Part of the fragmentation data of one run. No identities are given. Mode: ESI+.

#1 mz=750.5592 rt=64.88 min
ABUNDANT (> 30 %): 583.8297 704.0540 733.2078
LESS ABUNDANT (5–30 %): 312.0563 355.2175 358.1246 359.0778 389.9510 512.6967 579.7951 637.4511 650.5452 663.2827 732.5350

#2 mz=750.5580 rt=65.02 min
ABUNDANT (> 30 %): 703.7903
LESS ABUNDANT (5–30 %): 390.2054 493.1289 578.2135 584.2592 631.7184 635.9644 663.0052 692.9426 701.7840 705.3621 714.6323 732.1334 733.2203

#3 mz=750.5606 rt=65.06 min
ABUNDANT (> 30 %): 584.1218 704.7344 732.4706
LESS ABUNDANT (5–30 %): 433.0706 524.2428 540.1961 579.1239 650.9658 670.2825 672.9736 690.2531 703.8585 733.7182 741.0248

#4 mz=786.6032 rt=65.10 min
ABUNDANT (> 30 %): 688.2568 768.6981 769.2789
LESS ABUNDANT (5–30 %): 371.3667 562.1925 602.7842 669.0733 688.9477 693.2070 724.5361 726.6747 747.9953 754.6627 774.3718

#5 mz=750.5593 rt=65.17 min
ABUNDANT (> 30 %): 583.9902 686.7947 703.9021
LESS ABUNDANT (5–30 %): 432.1479 546.2842 615.0355 632.0386 648.8629 663.0817 687.4434 690.4089 705.4805 706.5356 712.3759

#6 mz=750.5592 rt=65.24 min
ABUNDANT (> 30 %): 584.1343 663.2742 733.3478
LESS ABUNDANT (5–30 %): 264.2841 465.1154 503.7039 524.1469 628.9709 684.9066 690.6177 701.2053 703.5523 704.9594 732.4605

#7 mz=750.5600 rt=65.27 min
ABUNDANT (> 30 %): 390.1642 562.1641 584.0610 632.9001 704.0811 732.4348
LESS ABUNDANT (5–30 %): 243.8752 372.2019 430.2782 546.0401 563.1981 687.5257 692.0850 733.1843

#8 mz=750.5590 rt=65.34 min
ABUNDANT (> 30 %): 703.9884
LESS ABUNDANT (5–30 %): 283.0518 523.9561 556.7443 581.6966 584.0756 651.4291 663.2445 687.3574 688.9559 705.2882 715.1209 732.4927 733.2097

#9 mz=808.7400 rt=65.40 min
ABUNDANT (> 30 %): 509.2888 521.4039 535.3157 537.1802 549.3686 563.2804 577.2184 790.1892 791.1498
LESS ABUNDANT (5–30 %): 523.5232 547.1049 591.5058 749.5433 789.3309

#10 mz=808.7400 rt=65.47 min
ABUNDANT (> 30 %): 509.2586 535.3383 537.1654 549.3249 562.9596 790.6246
LESS ABUNDANT (5–30 %): 521.3121 523.6638 524.2863 525.1738 563.4839 577.3456 703.4017 789.6604

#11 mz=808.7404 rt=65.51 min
ABUNDANT (> 30 %): 509.3273 535.3239 537.2640 549.3553 563.2374 577.2057 790.6378
LESS ABUNDANT (5–30 %): 520.9567 521.4896 523.6100 524.4272 761.8707 774.5094 791.3696

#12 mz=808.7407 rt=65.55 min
ABUNDANT (> 30 %): 509.1960 535.3839 537.3141 549.3484 563.2433
LESS ABUNDANT (5–30 %): 521.4046 523.5221 524.2428 577.3970 625.1071 720.5093 765.5089 790.4008 791.2843

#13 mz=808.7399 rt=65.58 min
ABUNDANT (> 30 %): 509.2840 535.2595 537.3693 549.3798 563.2112 577.2867
LESS ABUNDANT (5–30 %): 521.4158 523.4188 524.2932 546.2402 761.6798 762.2426 774.3782 791.2750

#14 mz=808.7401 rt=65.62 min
ABUNDANT (> 30 %): 509.1348 521.3105 535.1574 537.4203 549.2513 563.2319 577.0887 790.5226
LESS ABUNDANT (5–30 %): 523.3754 524.1893 546.0581 671.8255 789.8961 791.6147

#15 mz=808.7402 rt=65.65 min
ABUNDANT (> 30 %): 509.3500 521.3087 535.2477 537.2571 549.4368 563.3556 577.3111
LESS ABUNDANT (5–30 %): 524.5004 546.1815 660.9075 761.7827 790.0854 790.8266 791.4244

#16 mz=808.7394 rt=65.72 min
ABUNDANT (> 30 %): 509.2497 521.3189 535.2171 537.2964 549.2813 563.2931 577.3187
LESS ABUNDANT (5–30 %): 640.0820 688.0727 747.8953 749.1352 787.9009 790.6702 791.2211

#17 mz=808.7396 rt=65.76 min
ABUNDANT (> 30 %): 509.3271 535.3732 537.2248 549.1862 563.3269 577.2148 791.1732
LESS ABUNDANT (5–30 %): 469.0701 521.4262 523.2222 562.3460 591.3890 761.8134 790.4141

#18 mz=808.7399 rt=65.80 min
ABUNDANT (> 30 %): 509.3205 535.2622 537.2447 549.1678 563.3770 577.3607
LESS ABUNDANT (5–30 %): 451.0738 521.3915 576.8218 591.0784 708.7924 789.8373 790.4479 791.2631

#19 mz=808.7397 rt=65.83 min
ABUNDANT (> 30 %): 509.3354 521.2681 535.1529 537.2281 549.3369 563.0946 577.2783
LESS ABUNDANT (5–30 %): 523.1955 546.1173 563.7325 565.2034 710.0254 790.4296 791.4356

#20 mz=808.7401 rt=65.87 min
ABUNDANT (> 30 %): 509.2604 535.3170 537.4186 549.3368 563.3050 577.2719
LESS ABUNDANT (5–30 %): 521.2426 524.4435 749.4030 762.0632 774.5806 788.7032 789.6784 790.9564

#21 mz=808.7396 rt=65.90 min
ABUNDANT (> 30 %): 509.2118 535.1788 537.2684 549.3893 563.3182 577.4924
LESS ABUNDANT (5–30 %): 423.2616 521.2402 535.7834 548.6214 748.5001 762.2443 790.6226 791.2599

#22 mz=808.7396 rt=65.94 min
ABUNDANT (> 30 %): 509.3685 521.5062 535.3315 537.3885 549.3219 563.2961 577.4915 791.0047
LESS ABUNDANT (5–30 %): 546.2263 562.7748 661.9783 727.4932 747.6011 790.0854

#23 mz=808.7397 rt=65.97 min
ABUNDANT (> 30 %): 509.2368 521.1807 535.4138 537.2923 549.1803 563.1976 577.2783
LESS ABUNDANT (5–30 %): 523.1578 524.0121 546.3412 679.1555 746.7487 748.8133 791.2805

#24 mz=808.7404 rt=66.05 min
ABUNDANT (> 30 %): 509.3584 521.2603 535.3427 537.2321 549.3077 563.2595 577.3171
LESS ABUNDANT (5–30 %): 547.2049 678.6961 740.1335 744.7815 761.9960 790.6306 791.3201

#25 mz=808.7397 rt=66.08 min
ABUNDANT (> 30 %): 509.2945 521.1652 535.5123 537.2861 549.3005 563.2527 577.2634 790.6124
LESS ABUNDANT (5–30 %): 286.9208 524.0650 534.9980 744.8230 761.8920 791.4039

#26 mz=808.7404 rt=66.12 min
ABUNDANT (> 30 %): 509.3592 521.2946 535.4089 537.3994 549.3406 563.3536
LESS ABUNDANT (5–30 %): 524.0195 536.8469 565.4886 577.3067 691.3742 790.2706 790.8567 791.5447

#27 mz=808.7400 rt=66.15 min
ABUNDANT (> 30 %): 509.2751 521.1254 535.2719 537.3761 549.3035
LESS ABUNDANT (5–30 %): 563.3828 577.3355 761.9014 789.7612 791.0325
LOW ABUNDANCE (≤ 5 %): 523.3215 535.9465 744.5422 750.7497

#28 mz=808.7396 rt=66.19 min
ABUNDANT (> 30 %): 509.3348 535.1462 537.2550 549.2884 563.2628 577.3307 791.2507
LESS ABUNDANT (5–30 %): 521.2915 524.0341 709.2357 717.7162 727.6112 782.0485 784.6944

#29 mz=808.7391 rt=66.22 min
ABUNDANT (> 30 %): 509.1501 521.3845 535.2300 537.3564 549.2421 563.3814 790.4507
LESS ABUNDANT (5–30 %): 565.5931 577.2394 582.7400 591.1012 687.9760 772.0630 791.3562

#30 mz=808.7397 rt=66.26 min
ABUNDANT (> 30 %): 509.3760 521.3828 535.4179 537.4105 563.2025
LESS ABUNDANT (5–30 %): 523.4865 534.8420 549.1602 565.4255 577.4977 761.8773 772.7936 790.3715 791.2019

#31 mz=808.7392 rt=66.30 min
ABUNDANT (> 30 %): 509.3057 535.3301 537.4130 549.4481 790.9805
LESS ABUNDANT (5–30 %): 521.3765 547.1823 551.1196 563.3749 577.4626 679.3643 688.1995 771.8400 790.1525

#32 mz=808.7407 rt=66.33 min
ABUNDANT (> 30 %): 535.2465 537.1851 549.2344
LESS ABUNDANT (5–30 %): 509.0303 521.3654 523.3982 546.2108 563.2580 577.3873 678.1990 684.2134 761.9290 790.2881 791.1880

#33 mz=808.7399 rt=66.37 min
ABUNDANT (> 30 %): 537.2307 790.6874
LESS ABUNDANT (5–30 %): 521.1724 523.2144 535.2726 546.0306 549.4681 563.3591 577.3350 696.5224 761.9140 772.0695 779.3289 797.9498

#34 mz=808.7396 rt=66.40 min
ABUNDANT (> 30 %): 523.2501 535.2294 537.3500 563.2850
LESS ABUNDANT (5–30 %): 509.2437 521.4281 524.3922 549.4455 678.8636 742.0871 762.0151 788.0563 790.1582 790.9956

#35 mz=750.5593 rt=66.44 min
ABUNDANT (> 30 %): 584.0029 584.9367 651.1982 703.9877 704.9470 732.4857
LESS ABUNDANT (5–30 %): 391.9409 603.4455 638.2802 644.7878 663.1208 713.7523 714.4031 731.6672

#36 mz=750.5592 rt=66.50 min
ABUNDANT (> 30 %): 703.9183 705.1105 730.1078
LESS ABUNDANT (5–30 %): 291.1350 491.6669 523.9973 562.0355 608.0376 628.6387 633.4515 649.0677 703.2924 732.1282 732.9850

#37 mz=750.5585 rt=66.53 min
ABUNDANT (> 30 %): 703.9755 732.8253
LESS ABUNDANT (5–30 %): 254.7969 337.0468 459.2881 475.3733 524.2346 563.4636 607.2788 621.3007 633.0258 638.5575 664.7573 686.2145

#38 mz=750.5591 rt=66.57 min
ABUNDANT (> 30 %): 651.6558 704.0229 705.0858
LESS ABUNDANT (5–30 %): 449.9673 584.1243 663.1450 663.6871 676.7886 686.4582 689.4109 691.6998 731.7582 732.5020 733.1320

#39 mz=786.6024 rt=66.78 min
ABUNDANT (> 30 %): 687.9724
LESS ABUNDANT (5–30 %): 252.0351 643.7565 669.0455 683.1678 691.8817 739.5459 743.8646 751.0892 765.9603 768.6945

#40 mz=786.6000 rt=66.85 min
ABUNDANT (> 30 %): 687.9319
LESS ABUNDANT (5–30 %): 665.7725 666.9706 689.8842 718.8620 722.6942 728.6276 739.7660 745.1324 749.9134 765.8629 768.0317
LOW ABUNDANCE (≤ 5 %): 568.8660 777.5322

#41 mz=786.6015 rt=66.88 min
ABUNDANT (> 30 %): 687.9263 739.6676
LESS ABUNDANT (5–30 %): 419.3661 463.0496 504.4503 601.2889 669.4996 698.2780 723.2017 741.9791 765.8051 767.4567 769.9520 778.5316

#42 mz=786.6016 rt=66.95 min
ABUNDANT (> 30 %): 653.9212 687.9160 739.8238
LESS ABUNDANT (5–30 %): 347.0367 455.9730 503.4526 532.7500 615.2808 626.0967 659.9167 731.7667 745.1226 751.1059 763.6310

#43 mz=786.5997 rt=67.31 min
ABUNDANT (> 30 %): 688.0370 723.0724
LESS ABUNDANT (5–30 %): 524.4550 562.3783 564.3699 618.2010 619.7188 707.6391 726.5535 727.1927 739.7003 766.3715 768.0322 768.8707

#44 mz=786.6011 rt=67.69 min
ABUNDANT (> 30 %): 688.0463 769.1688 777.7491
LESS ABUNDANT (5–30 %): 514.7008 653.4521 700.5836 719.7059 724.1667 729.4520 740.0448 743.8735 766.1306 766.8883 767.7246

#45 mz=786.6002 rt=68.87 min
ABUNDANT (> 30 %): 740.0066
LESS ABUNDANT (5–30 %): 543.1995 546.2009 657.0000 687.7534 717.4763 718.9034 727.5000 740.8707 746.7959 748.8688 750.4718 767.9049 776.9924

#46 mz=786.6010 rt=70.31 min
ABUNDANT (> 30 %): 687.9279 697.7515 769.0352
LESS ABUNDANT (5–30 %): 253.9167 337.0299 549.8808 564.2500 602.9685 610.2500 697.0355 744.1237 750.2859 750.9492 760.1212

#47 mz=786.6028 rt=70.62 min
ABUNDANT (> 30 %): 582.3259 615.7471 687.8925 769.3369
LESS ABUNDANT (5–30 %): 545.9650 562.4597 620.1259 629.3768 630.2898 697.0228 714.7500 738.7897 740.1143 763.0285

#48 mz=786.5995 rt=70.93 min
ABUNDANT (> 30 %): 688.1072 739.9384
LESS ABUNDANT (5–30 %): 295.9167 515.6140 524.3333 648.4167 649.8682 690.0834 723.4167 750.9167 751.4167 765.8767 778.0444 784.1260

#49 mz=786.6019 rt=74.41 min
ABUNDANT (> 30 %): 665.2567 688.0323 739.9858
LESS ABUNDANT (5–30 %): 282.7920 550.2030 606.5443 624.2500 639.9398 666.0000 672.1283 690.5834 718.1667 747.7064 768.0057

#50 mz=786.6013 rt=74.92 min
ABUNDANT (> 30 %): 687.8267 749.3411
LESS ABUNDANT (5–30 %): 358.1939 557.2907 568.1241 568.9639 621.8684 671.5461 672.1251 679.0773 738.0376 750.0000 766.9276 777.7805

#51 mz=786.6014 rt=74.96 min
ABUNDANT (> 30 %): 688.3690 739.7578 768.0681
LESS ABUNDANT (5–30 %): 570.2056 612.5000 635.3817 665.6298 669.6285 722.7803 733.5315 755.6219 760.9592 769.0559 777.2078

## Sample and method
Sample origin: Homo sapiens
Preparation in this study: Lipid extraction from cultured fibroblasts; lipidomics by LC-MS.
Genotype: PEX11 knockdown
Treatment: mock infection
Material: fibroblast cells
Data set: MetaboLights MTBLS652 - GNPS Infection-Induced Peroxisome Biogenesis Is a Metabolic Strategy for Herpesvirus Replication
